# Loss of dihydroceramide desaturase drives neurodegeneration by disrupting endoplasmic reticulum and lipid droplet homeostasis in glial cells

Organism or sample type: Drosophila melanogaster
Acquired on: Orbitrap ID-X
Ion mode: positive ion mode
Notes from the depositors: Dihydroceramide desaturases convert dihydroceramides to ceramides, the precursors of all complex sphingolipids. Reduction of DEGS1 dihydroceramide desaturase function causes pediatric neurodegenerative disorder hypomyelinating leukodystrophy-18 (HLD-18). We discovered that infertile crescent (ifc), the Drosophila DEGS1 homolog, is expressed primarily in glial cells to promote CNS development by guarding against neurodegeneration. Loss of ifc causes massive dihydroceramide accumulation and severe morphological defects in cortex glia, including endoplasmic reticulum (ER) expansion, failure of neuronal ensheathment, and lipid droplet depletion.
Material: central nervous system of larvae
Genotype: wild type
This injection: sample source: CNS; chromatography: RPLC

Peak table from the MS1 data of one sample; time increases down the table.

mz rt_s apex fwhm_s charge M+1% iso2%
562.402 309 1.2e5 6 1 39 8
526.431 309 1.2e5 28 - - -
492.324 309 1.1e5 6 1 29 7
576.418 309 9.5e4 6 1 36 7
412.379 312 1.2e5 7 1 28 -
510.437 317 8.4e4 24 1 26 -
466.410 320 1.3e5 24 1 25 -
482.405 320 1.1e5 27 1 27 -
438.379 320 9.7e4 27 - - -
597.333 328 8.4e4 6 1 28 -
422.384 329 1.4e5 25 1 26 -
462.379 337 1.5e5 5 1 29 -
427.321 344 7.4e4 7 - - -
313.366 347 9.8e4 9 - - -
623.349 349 7.7e4 7 - - -
352.321 352 1.0e5 8 1 27 -
781.982 354 1.9e5 14 2 83 -
521.657 354 1.1e5 15 3 85 -
522.326 356 4.5e4 15 - - -
314.342 358 5.9e4 9 1 23 -
604.363 361 3.3e5 7 1 38 10
548.301 361 1.1e5 8 1 41 8
460.270 367 2.6e5 3 1 27 -
358.368 367 2.5e5 2 - - -
332.331 367 1.9e5 7 1 21 -
405.847 367 1.7e5 3 - - -
732.553 367 9.2e4 5 - - -
526.432 367 9.1e4 3 1 25 -
482.405 367 9.0e4 3 1 28 -
502.316 367 8.8e4 3 1 28 -
225.207 367 7.5e4 3 - - -
438.379 367 7.5e4 3 1 13 -
570.458 367 7.0e4 3 1 33 -
614.484 367 6.6e4 8 - - -
810.686 367 6.6e4 3 - - -
468.390 367 6.4e4 6 1 25 -
352.321 367 5.7e4 8 1 26 -
658.510 367 5.3e4 3 1 32 -
556.442 367 5.1e4 6 1 30 -
360.363 367 5.0e4 8 - - -
600.468 367 4.3e4 5 - - -
516.390 367 2.7e5 2 - - -
428.337 367 2.0e5 2 - - -
603.793 367 1.1e5 3 - - -
415.212 367 1.1e5 4 1 21 -
304.300 367 9.4e4 7 - - -
400.306 367 9.4e4 2 - - -
660.489 367 9.3e4 3 1 34 -
616.463 367 8.5e4 6 1 34 -
748.542 367 8.1e4 5 1 40 -
572.437 367 7.9e4 6 1 33 -
704.516 367 7.7e4 5 1 34 -
528.411 367 6.7e4 5 1 34 -
792.568 367 6.6e4 3 1 41 -
484.385 367 6.0e4 3 1 23 -
512.416 367 5.8e4 6 - - -
836.594 367 5.1e4 3 1 40 -
274.274 367 5.1e4 7 - - -
496.421 367 4.9e4 8 1 34 -
452.395 367 4.6e4 36 - - -
476.307 367 4.5e4 3 - - -
432.280 367 4.4e4 4 - - -
757.775 368 8.2e4 3 - - -
779.757 368 6.8e4 3 1 23 -
255.945 369 3.1e5 2 - - -
465.904 369 8.4e4 3 - - -
277.927 369 6.5e4 128 - - -
271.917 369 5.0e4 1 - - -
274.976 369 4.4e4 3 - - -
400.379 376 7.3e4 7 1 30 -
650.439 376 6.5e4 9 1 34 -
720.526 382 5.2e4 4 - - -
423.247 382 1.6e5 9 1 22 -
253.239 382 4.9e4 8 - - -
524.371 383 7.2e4 6 1 35 -
764.552 384 7.0e4 5 1 49 16
492.390 385 8.8e4 5 1 31 -
464.358 385 6.7e4 5 1 24 -
632.792 390 8.4e4 44 - - -
225.207 390 8.1e4 11 - - -
962.739 390 6.9e4 26 - - -
374.363 390 1.8e5 9 1 27 -
610.810 390 1.3e5 167 - - -
720.526 390 1.2e5 5 1 39 10
448.291 390 9.2e4 15 1 22 -
808.757 390 7.4e4 26 - - -
984.721 390 6.4e4 14 - - -
990.736 390 4.9e4 20 - - -
654.774 390 4.4e4 31 - - -
830.739 395 4.8e4 39 - - -
969.849 396 5.7e4 14 - - -
676.500 396 1.4e5 5 1 44 11
385.288 397 1.1e5 6 1 21 -
602.456 397 5.0e4 6 1 35 -
515.351 397 2.2e5 6 1 31 -
560.409 397 7.0e4 6 1 38 -
210.134 399 9.9e4 7 - - -
431.384 399 4.4e4 9 - - -
608.392 400 2.4e5 9 1 33 7
588.828 400 1.7e5 200 - - -
786.775 400 1.0e5 167 - - -
1160.684 400 4.4e4 22 - - -
567.364 401 6.3e4 6 2 70 -
456.828 401 4.4e4 90 - - -
576.466 401 4.4e4 2 - - -
632.473 403 1.4e5 5 1 37 10
381.300 403 9.7e4 5 1 23 -
450.379 405 6.0e4 3 1 26 -
203.086 407 8.8e4 5 1 25 -
588.447 410 1.2e5 6 1 31 6
616.478 412 4.9e4 6 - - -
757.774 415 4.6e4 5 - - -
696.379 415 6.7e4 3 - - -
874.511 415 6.6e4 3 1 56 -
1320.673 415 5.9e4 4 - - -
1290.629 416 8.8e4 2 1 64 26
888.526 416 7.8e4 3 1 50 -
1360.707 416 6.4e4 3 1 88 -
835.251 416 5.6e4 3 1 42 -
702.494 416 3.2e5 6 - - -
659.287 416 2.0e5 3 1 33 -
695.359 416 1.8e5 3 1 40 33
1318.660 416 1.7e5 3 1 72 -
752.441 416 1.5e5 3 1 47 10
668.348 416 5.6e4 3 1 38 -
674.463 418 2.2e5 5 1 45 14
703.497 418 1.7e5 3 1 21 -
544.421 418 1.0e5 3 1 47 -
572.452 418 6.4e4 4 1 25 -
861.506 418 4.3e4 2 - - -
528.426 425 4.7e4 6 1 42 -
500.395 425 4.6e4 5 1 25 -
531.408 427 5.9e4 2 - - -
541.367 434 1.1e5 6 1 36 -
225.207 434 8.7e4 11 - - -
476.395 434 6.0e4 7 - - -
628.500 438 5.0e4 7 1 36 -
210.134 438 1.1e5 4 - - -
814.773 440 6.7e4 29 - - -
1144.718 440 4.9e4 11 - - -
336.326 440 1.2e5 5 1 26 -
354.337 441 2.2e5 6 1 22 -
399.395 441 1.4e5 6 1 24 -
441.442 442 4.8e4 6 1 26 -
990.736 450 5.2e4 33 - - -
441.442 451 6.5e4 5 1 35 -
354.337 452 3.2e5 5 1 24 3
336.326 452 3.0e5 5 1 21 -
319.300 452 6.2e4 5 1 25 -
399.395 452 2.6e5 4 1 24 4
376.319 452 6.7e4 5 1 19 -
531.408 453 6.9e4 2 1 32 -
353.266 455 1.3e5 5 1 19 -
713.609 455 1.3e5 5 - - -
313.274 455 1.2e5 5 1 21 -
691.529 455 1.2e5 4 1 46 12
686.574 455 1.1e5 4 1 45 12
704.585 455 9.5e4 4 1 38 14
331.284 455 8.2e4 5 1 22 -
709.540 455 7.7e4 3 1 36 -
683.543 455 7.4e4 5 1 42 -
573.194 455 5.0e4 5 1 23 -
545.195 456 1.6e5 6 1 27 -
567.177 456 1.6e5 6 1 22 -
415.237 456 1.1e5 6 1 25 -
731.619 456 1.1e5 5 - - -
460.269 456 1.0e5 9 1 30 9
530.348 456 1.0e5 9 1 35 -
713.585 456 7.6e4 4 1 30 -
1100.754 456 6.2e4 3 - - -
765.123 456 5.3e4 6 1 24 -
875.472 456 4.9e4 2 1 36 -
274.274 456 4.5e4 7 1 21 -
225.207 456 8.5e4 11 1 15 -
203.086 456 7.5e4 6 - - -
431.384 456 7.3e4 5 1 26 -
376.342 457 9.1e4 6 - - -
203.086 466 9.2e4 3 1 17 -
468.345 468 1.8e5 7 1 27 4
203.086 472 8.4e4 5 - - -
282.906 473 4.5e4 117 - - -
711.505 473 4.4e4 6 2 90 -
203.086 477 7.9e4 3 1 21 -
689.492 478 5.2e4 6 2 69 -
667.479 483 6.9e4 5 2 87 -
645.466 487 8.5e4 6 2 63 -
431.384 490 8.2e4 8 - - -
623.453 492 8.8e4 6 2 66 -
546.400 494 2.5e5 6 1 33 6
518.369 494 1.1e5 6 1 30 7
588.447 494 9.5e4 7 1 39 9
602.463 494 5.3e4 6 1 40 -
466.426 496 6.4e4 7 1 31 -
601.440 498 1.0e5 6 2 79 -
616.385 498 4.8e4 19 1 19 -
203.086 500 7.8e4 3 - - -
582.207 501 1.7e5 6 1 43 22
371.101 501 1.1e5 6 1 23 -
555.177 501 6.7e4 6 - - -
355.070 501 5.0e4 6 1 18 11
579.928 501 4.8e4 6 2 35 -
554.176 503 1.7e5 6 - - -
271.917 503 1.5e5 2 - - -
406.855 503 1.2e5 2 - - -
579.427 503 7.1e4 5 - - -
312.944 503 4.7e4 2 - - -
456.405 505 8.1e4 10 1 31 -
557.414 508 7.0e4 5 - - -
517.367 512 6.5e4 6 1 36 -
535.400 512 5.5e4 7 2 64 -
406.855 519 6.6e4 2 - - -
271.917 519 8.6e4 2 - - -
431.384 523 6.5e4 6 1 25 -
964.714 525 4.3e4 7 1 57 -
271.917 526 1.3e5 2 - - -
406.855 526 7.8e4 2 - - -
772.513 527 5.6e4 5 2 106 -
920.688 531 4.7e4 7 1 49 17
271.917 532 1.6e5 2 - - -
406.855 532 9.9e4 2 - - -
750.500 533 8.1e4 5 2 85 -
636.424 535 5.2e4 8 1 33 10
543.383 535 9.9e4 6 1 32 -
876.662 535 5.3e4 6 - - -
406.855 537 5.0e4 4 - - -
728.487 541 1.1e5 5 2 81 -
832.636 543 5.0e4 6 1 46 13
271.917 548 8.7e4 11 - - -
706.474 549 1.6e5 5 2 78 -
406.855 549 5.0e4 11 - - -
415.342 550 8.4e4 8 1 27 -
478.410 551 7.3e4 8 1 29 -
455.334 551 5.8e4 8 - - -
682.363 555 6.2e4 6 1 48 -
738.426 555 5.7e4 6 1 43 11
724.410 555 5.7e4 6 1 43 9
654.332 555 5.2e4 5 1 42 -
684.461 557 1.5e5 6 2 84 -
530.348 563 5.4e4 9 1 37 -
1306.860 563 6.0e4 6 - - -
460.269 563 5.9e4 9 1 30 -
662.447 565 1.9e5 6 2 79 -
1307.863 565 4.3e4 6 - - -
698.340 567 5.0e4 4 - - -
640.434 573 2.0e5 6 2 76 -
1262.834 573 8.3e4 6 1 75 33
406.855 575 4.9e4 2 - - -
573.227 577 5.2e4 7 1 26 -
460.269 577 5.7e4 9 - - -
448.291 577 5.0e4 25 1 31 -
578.873 577 4.4e4 3 - - -
770.668 579 2.0e5 5 1 50 15
341.305 579 6.0e4 7 - - -
769.671 579 5.0e4 5 - - -
742.637 579 4.8e4 5 1 46 -
595.208 579 5.9e4 8 1 21 -
530.348 580 5.9e4 9 - - -
618.421 582 2.6e5 5 2 67 -
1218.808 582 1.6e5 4 1 77 27
769.547 583 4.5e4 6 1 44 -
271.917 585 8.0e4 12 - - -
747.534 588 5.7e4 7 2 83 -
596.408 591 2.2e5 5 2 66 -
1174.781 592 1.7e5 5 1 71 25
462.845 592 5.9e4 66 - - -
726.022 592 7.3e4 6 1 14 -
725.521 594 8.3e4 6 - - -
703.508 599 1.2e5 5 2 67 -
578.873 599 6.8e4 2 - - -
772.674 599 5.5e4 3 1 20 -
274.274 599 4.9e4 14 - - -
694.780 599 4.8e4 4 - - -
793.154 599 4.5e4 13 - - -
783.663 600 9.7e4 10 - - -
511.361 600 5.4e4 5 - - -
1130.755 600 1.8e5 6 - - -
574.395 600 1.0e5 6 1 30 -
349.998 600 4.5e4 2 - - -
573.226 602 3.2e5 8 1 26 -
443.268 602 3.2e5 9 1 23 -
566.846 602 2.6e5 6 1 3 4
726.845 602 2.4e5 7 1 5 4
390.882 602 2.2e5 9 - - -
801.576 602 1.8e5 6 1 48 14
764.606 602 1.4e5 6 - - -
581.811 602 1.4e5 3 1 10 -
528.899 602 1.4e5 8 - - -
210.134 602 1.3e5 9 1 10 -
1131.758 602 1.3e5 6 1 35 -
931.534 602 1.3e5 4 1 49 17
764.792 602 1.2e5 6 - - -
271.917 602 1.1e5 2 - - -
759.650 602 1.1e5 6 - - -
924.790 602 1.1e5 8 - - -
405.847 602 1.1e5 3 - - -
681.494 602 1.0e5 5 2 97 -
742.810 602 1.0e5 4 - - -
704.863 602 9.6e4 5 - - -
465.904 602 8.9e4 2 - - -
902.808 602 8.9e4 4 - - -
402.338 602 7.6e4 5 1 23 -
574.897 602 6.9e4 6 - - -
940.756 602 6.5e4 3 - - -
694.780 602 6.1e4 2 - - -
408.893 602 6.1e4 4 - - -
427.829 602 5.8e4 3 - - -
557.249 602 5.6e4 8 1 37 -
603.792 602 5.6e4 3 1 25 -
880.826 602 5.6e4 2 - - -
406.854 602 5.4e4 2 - - -
427.290 602 5.2e4 8 1 46 -
781.576 602 5.0e4 6 1 50 17
431.909 602 4.6e4 8 - - -
293.899 602 4.5e4 2 - - -
918.774 602 4.5e4 2 - - -
953.516 602 4.5e4 9 1 56 -
994.576 602 4.4e4 3 - - -
784.666 602 4.4e4 10 - - -
1078.772 602 4.3e4 2 - - -
746.595 602 3.3e5 6 - - -
376.342 602 1.7e5 5 1 24 -
763.566 602 1.5e5 5 1 40 9
787.658 602 1.4e5 8 1 32 9
768.651 602 1.3e5 7 - - -
741.640 602 1.2e5 6 - - -
557.443 602 1.1e5 4 2 65 -
397.271 602 9.2e4 6 1 19 7
1100.753 602 4.5e4 8 - - -
818.566 602 4.4e4 5 1 45 -
271.917 604 9.1e4 2 - - -
694.779 604 5.4e4 3 - - -
588.191 604 5.0e4 2 - - -
404.373 606 6.5e4 11 1 31 -
769.671 606 1.0e5 5 - - -
601.225 606 6.8e4 12 - - -
595.208 607 1.3e5 13 1 23 -
622.444 607 1.2e5 7 1 32 8
787.681 607 7.4e4 5 - - -
659.481 608 1.5e5 6 2 70 -
530.348 608 6.6e4 6 1 44 -
460.269 608 6.4e4 7 - - -
1086.729 610 2.4e5 6 1 69 28
271.917 611 1.0e5 3 - - -
578.873 611 7.0e4 8 - - -
462.967 611 4.5e4 6 - - -
552.382 611 1.0e5 6 2 66 -
637.468 614 1.6e5 7 2 76 -
615.455 618 1.6e5 7 2 77 -
253.239 618 6.8e4 13 - - -
368.425 618 4.9e4 17 - - -
1212.876 618 4.5e4 6 1 61 26
1042.703 621 2.2e5 6 1 64 23
530.369 622 5.5e4 6 1 21 -
593.442 623 1.9e5 6 - - -
225.207 623 1.2e5 15 - - -
1168.849 624 5.7e4 5 1 63 24
593.944 625 1.2e5 6 2 40 -
571.429 630 1.8e5 6 2 54 -
1124.823 630 6.7e4 6 1 63 28
998.677 633 2.6e5 5 1 59 25
549.416 636 1.4e5 7 2 64 -
1080.797 636 7.6e4 6 1 64 23
656.226 641 1.7e5 5 1 59 34
527.403 641 1.2e5 6 - - -
1036.771 643 1.1e5 6 1 53 22
527.905 643 8.2e4 6 - - -
954.651 645 2.3e5 6 1 55 17
992.745 648 1.2e5 7 1 51 18
505.390 648 8.9e4 6 2 58 -
792.791 652 7.7e4 136 - - -
723.588 655 1.4e5 9 1 45 10
948.719 655 1.3e5 7 1 64 19
362.298 655 6.7e4 9 - - -
483.377 655 5.2e4 6 2 41 -
910.625 658 1.7e5 6 1 56 -
904.693 661 1.5e5 6 1 48 16
434.846 664 1.1e5 195 - - -
860.667 669 1.3e5 6 1 46 18
872.528 671 1.0e5 6 1 49 16
866.599 671 1.2e5 6 1 54 18
814.773 673 5.9e4 172 - - -
816.641 676 1.3e5 5 1 47 13
802.463 682 7.4e4 6 1 51 13
772.615 685 9.7e4 7 1 48 11
822.573 686 6.8e4 10 1 63 17
462.967 687 6.4e4 12 1 12 -
379.014 687 5.1e4 9 - - -
616.478 688 9.0e4 6 1 43 -
588.447 688 6.7e4 6 - - -
658.525 688 5.6e4 6 1 39 -
568.427 691 1.0e5 6 1 39 10
728.588 693 9.2e4 6 1 45 12
638.809 693 8.5e4 175 - - -
822.513 697 6.6e4 6 - - -
255.945 699 1.3e5 204 - - -
950.635 701 1.7e5 5 1 61 20
978.666 701 7.9e4 5 1 62 24
568.192 701 5.8e4 6 - - -
778.546 701 5.1e4 9 1 50 17
684.562 702 6.5e4 6 1 41 -
